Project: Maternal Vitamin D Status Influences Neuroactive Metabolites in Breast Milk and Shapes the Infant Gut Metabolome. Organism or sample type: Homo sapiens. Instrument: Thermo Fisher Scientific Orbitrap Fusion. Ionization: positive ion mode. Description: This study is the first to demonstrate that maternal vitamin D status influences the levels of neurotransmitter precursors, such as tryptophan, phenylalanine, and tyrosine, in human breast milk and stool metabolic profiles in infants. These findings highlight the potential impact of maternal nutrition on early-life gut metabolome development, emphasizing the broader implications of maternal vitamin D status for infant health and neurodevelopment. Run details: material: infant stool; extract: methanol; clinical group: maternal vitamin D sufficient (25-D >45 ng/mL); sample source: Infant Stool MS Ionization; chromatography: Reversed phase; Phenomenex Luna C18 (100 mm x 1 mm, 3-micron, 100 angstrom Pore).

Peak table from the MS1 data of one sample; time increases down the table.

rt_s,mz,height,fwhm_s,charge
585,488.1919,1.4e5,13,2
585,224.1117,3.0e4,11,-
586,371.3298,4.2e4,11,-
586,552.2620,3.1e4,11,-
586,276.1077,3.0e4,14,-
586,199.0601,3.7e4,12,-
586,358.1792,2.6e4,10,-
587,465.6869,4.6e4,12,2
588,462.7235,2.7e4,19,2
589,386.6526,2.2e4,9,-
590,551.7604,5.5e4,10,1
590,227.1026,1.5e5,10,1
590,258.2175,3.7e4,8,-
591,253.1182,5.9e4,8,1
592,351.0307,2.3e4,10,-
592,371.3006,4.6e4,2,1
592,325.1128,2.7e4,13,-
593,267.1339,8.6e4,8,1
593,410.1412,6.4e4,8,-
593,158.0812,5.4e4,16,-
594,196.1260,2.9e4,21,-
594,420.2155,2.9e4,9,2
594,240.1805,1.7e5,11,1
594,371.3289,4.8e4,8,-
595,217.1046,3.4e4,19,-
595,487.1652,3.0e4,12,-
596,319.0347,5.3e4,8,-
596,419.2077,3.2e4,11,-
596,247.0775,2.6e4,6,-
597,492.1396,2.6e4,6,-
597,202.1074,1.2e5,8,1
597,469.7312,7.3e4,10,2
597,158.0355,5.5e4,9,-
597,184.0968,4.7e4,9,-
597,450.2209,4.4e4,10,2
597,242.0998,4.2e4,8,-
600,348.1474,3.2e4,9,-
600,234.1103,2.5e4,9,-
601,371.3006,5.2e4,5,-
602,575.4043,6.8e4,11,1
603,371.3305,4.4e4,14,-
603,219.0763,2.4e4,9,-
603,159.0916,1.7e5,8,-
603,118.0651,8.6e4,8,-
603,221.0919,8.3e4,10,1
603,132.0808,6.3e4,8,-
603,237.0868,5.0e4,9,-
603,204.0893,3.9e4,8,-
603,160.0756,2.9e4,9,-
603,189.0675,2.5e4,8,-
603,143.0728,2.4e4,8,-
604,225.1193,1.6e5,8,2
604,144.0807,1.1e5,9,1
604,206.0941,6.6e4,8,-
604,130.0651,6.5e4,10,-
604,409.1865,4.4e4,6,1
604,170.0600,5.5e4,10,-
604,155.6042,2.8e4,7,-
605,188.0748,4.7e4,7,-
605,205.1031,4.5e4,6,-
606,205.0903,2.9e4,4,-
606,188.0653,3.5e4,3,-
608,265.1545,2.7e4,9,-
608,278.1861,4.5e4,9,1
608,281.1131,3.1e4,8,-
609,424.1566,8.2e4,8,1
610,591.4205,2.4e4,8,-
610,338.1821,6.7e4,8,1
610,447.7183,4.9e4,9,2
611,467.7340,3.4e4,11,2
611,200.0376,2.5e4,8,-
613,456.6817,3.6e4,9,-
613,280.1212,3.3e4,8,-
615,598.2337,2.8e4,9,2
616,253.0270,2.5e4,18,-
617,623.2659,5.1e4,9,1
617,392.7079,4.4e4,21,1
617,419.2078,4.0e4,10,-
618,294.1005,1.2e5,12,-
618,298.0967,1.1e5,8,-
618,222.0985,3.1e4,7,-
619,588.2311,2.7e4,9,-
620,344.1815,3.8e4,9,1
621,371.3301,3.9e4,2,-
623,595.7309,3.5e4,9,1
625,288.1917,5.1e4,14,1
626,145.1335,7.1e4,8,1
626,286.1761,3.1e4,13,-
627,232.0968,4.7e4,8,-
627,231.1128,2.7e4,8,-
629,168.0291,3.1e4,9,-
629,189.0271,2.4e4,9,-
629,194.0048,2.2e4,7,-
629,147.0652,7.7e4,243,-
629,261.9909,7.3e4,9,-
629,387.0021,5.7e4,7,1
629,385.9943,4.9e4,7,-
629,577.2707,3.7e4,9,1
629,216.0866,3.3e4,12,-
629,356.6422,2.2e4,8,2
629,316.2117,4.0e4,9,1
629,263.9913,3.1e4,9,-
629,324.1553,2.4e4,18,-
630,338.0195,3.3e4,8,-
630,290.0447,5.1e4,8,1
630,254.1023,3.7e4,8,-
630,140.0342,2.6e4,9,-
631,371.3286,4.8e4,16,-
632,259.0137,5.6e4,12,-
633,462.7237,8.1e4,8,2
633,501.1611,2.8e4,12,-
633,169.0184,3.9e4,11,-
633,244.1444,3.8e4,7,-
634,536.2631,5.4e4,10,2
634,389.2546,2.5e4,8,1
635,265.1546,5.4e4,8,1
635,245.1859,1.1e5,13,1
635,218.1023,9.7e4,9,1
635,275.1237,3.6e4,8,-
637,296.1604,9.7e4,8,1
637,457.7305,3.4e4,11,2
638,556.7209,3.5e4,9,2
639,457.2289,8.1e4,11,-
639,217.1547,3.0e4,7,-
639,295.1652,2.8e4,8,-
639,255.0975,2.6e4,8,-
640,311.1097,4.1e4,8,1
640,225.1233,1.1e5,7,-
641,200.0918,3.9e4,10,-
641,445.2289,2.8e4,9,1
641,297.0941,4.5e4,8,-
641,293.1495,2.6e4,9,-
641,227.1390,6.4e4,8,1
642,182.0812,2.2e4,10,-
642,404.6068,3.8e4,10,2
642,276.1077,2.3e4,10,-
643,288.1706,3.9e4,7,-
644,371.3297,6.0e4,11,-
644,261.1308,6.5e4,10,-
644,256.1754,5.5e4,10,-
646,335.1336,2.8e4,10,-
646,371.3006,4.5e4,5,-
646,291.0467,2.8e4,8,-
647,316.1866,2.9e4,9,-
649,372.1664,6.3e4,8,1
649,327.0456,5.1e4,7,-
649,291.1736,2.4e4,8,-
649,379.1357,9.6e4,8,1
649,550.2236,1.1e5,8,1
651,371.3294,5.3e4,5,-
651,226.1273,3.2e4,8,-
651,244.1179,2.4e4,8,-
652,633.8184,2.2e4,10,1
652,303.1702,1.3e5,15,-
652,313.1856,2.3e4,10,-
652,354.2079,2.2e4,9,2
653,304.1656,3.2e4,9,-
654,298.1859,3.5e4,9,-
654,392.2025,3.5e4,7,-
654,253.1282,3.2e4,9,-
654,289.0852,3.0e4,10,-
654,328.2230,2.4e4,9,-
655,304.1736,2.5e4,16,-
656,371.3007,4.2e4,6,-
657,245.1859,5.0e4,8,1
657,338.1822,5.2e4,7,1
659,209.1384,3.0e4,12,-
659,242.0659,3.7e4,8,-
660,264.1423,9.2e4,44,-
660,260.1404,4.7e4,10,-
661,612.2681,2.7e4,12,2
661,254.1962,2.2e4,13,-
661,330.1659,3.5e4,8,1
661,616.7360,2.6e4,9,2
662,371.3008,4.8e4,11,1
663,328.0532,1.0e5,11,1
663,279.1703,3.1e4,7,-
663,336.1111,2.8e4,10,-
664,219.1128,3.1e4,7,-
664,356.0468,2.5e4,18,-
664,202.0863,2.2e4,6,-
664,475.7496,6.5e4,9,-
664,302.1862,3.3e4,8,-
665,438.7033,3.1e4,11,-
665,244.1543,2.6e4,7,-
665,465.6606,2.5e4,11,2
665,533.2447,2.3e4,15,-
665,204.6159,3.4e4,9,-
665,539.2396,2.9e4,14,-
665,456.6738,2.6e4,10,2
666,286.2012,9.9e4,8,1
666,464.1560,6.9e4,10,1
666,476.2513,3.6e4,8,-
666,195.6009,7.4e4,8,2
666,407.2208,3.7e4,7,1
667,204.1142,1.5e5,8,-
667,239.1351,3.0e4,9,2
667,181.1114,2.3e4,7,-
667,475.2394,2.8e4,10,-
667,478.1884,2.7e4,7,-
